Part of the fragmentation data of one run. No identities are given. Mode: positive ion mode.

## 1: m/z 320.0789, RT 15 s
[84.0818, 156]; [110.0713, 184]; [126.0239, 148]; [129.1022, 214]; [130.0851, 143]; [136.0616, 270]; [158.9961, 316]; [169.9849, 155]; [173.0422, 304]; [203.0527, 999]

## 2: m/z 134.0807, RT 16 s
[74.0596, 46]; [77.0133, 13]; [82.0375, 26]; [92.0242, 164]; [94.0386, 66]; [109.0509, 56]; [110.0344, 88]; [119.0347, 999]; [120.0387, 36]; [132.1026, 14]

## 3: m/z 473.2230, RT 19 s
[70.0647, 497]; [127.0863, 542]; [140.0815, 794]; [155.0814, 417]; [157.0969, 832]; [158.0934, 594]; [168.0778, 666]; [175.1190, 999]; [448.2142, 427]; [464.2190, 499]

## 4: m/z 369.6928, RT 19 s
[70.0646, 393]; [86.0596, 145]; [127.0863, 999]; [129.1020, 149]; [143.0813, 329]; [147.1129, 137]; [155.0818, 430]; [171.0767, 582]; [204.1346, 294]; [317.1818, 601]

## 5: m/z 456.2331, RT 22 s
[70.0646, 365]; [127.0862, 999]; [143.0804, 273]; [155.0816, 678]; [171.0761, 362]; [173.0916, 229]; [204.1337, 400]; [258.1086, 200]; [301.1872, 749]; [429.2111, 264]

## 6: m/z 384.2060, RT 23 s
[86.0595, 447]; [101.0705, 412]; [127.0496, 605]; [127.0863, 677]; [143.0811, 499]; [147.1126, 389]; [155.0813, 569]; [171.0761, 679]; [244.1660, 999]; [301.1871, 964]

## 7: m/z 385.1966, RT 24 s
[70.0648, 400]; [86.0598, 389]; [127.0499, 792]; [127.0864, 820]; [143.0815, 413]; [147.1129, 411]; [155.0813, 680]; [171.0763, 540]; [244.1662, 999]; [301.1870, 921]

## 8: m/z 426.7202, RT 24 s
[70.0647, 219]; [115.0862, 108]; [127.0861, 999]; [143.0823, 109]; [155.0818, 357]; [158.0928, 112]; [171.0765, 254]; [175.1184, 209]; [226.1189, 175]; [283.1400, 124]

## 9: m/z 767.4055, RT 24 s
[226.1186, 73]; [244.1658, 125]; [301.1865, 310]; [396.1870, 80]; [469.2789, 157]; [526.2984, 65]; [597.3365, 129]; [639.3453, 292]; [640.3495, 80]; [767.4041, 999]

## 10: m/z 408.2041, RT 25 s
[86.0594, 419]; [86.0956, 599]; [102.0547, 342]; [141.0656, 673]; [158.0932, 336]; [159.0762, 734]; [171.0767, 364]; [175.1190, 570]; [328.1623, 999]; [345.1891, 512]

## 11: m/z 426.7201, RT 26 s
[70.0646, 531]; [115.0865, 275]; [127.0862, 999]; [143.0825, 811]; [145.0959, 274]; [155.0793, 566]; [171.0762, 774]; [175.1188, 393]; [226.1192, 435]; [329.1944, 279]

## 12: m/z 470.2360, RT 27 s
[70.0650, 672]; [127.0863, 540]; [147.0759, 692]; [155.0809, 531]; [171.0764, 781]; [197.1032, 999]; [214.1269, 494]; [223.0709, 500]; [427.2419, 993]; [455.2365, 903]

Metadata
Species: Acinonyx jubatus
Instrument: maXis
Sample: material: feces; health: unhealthy (liver necrosis syndrome or other condition)
Project: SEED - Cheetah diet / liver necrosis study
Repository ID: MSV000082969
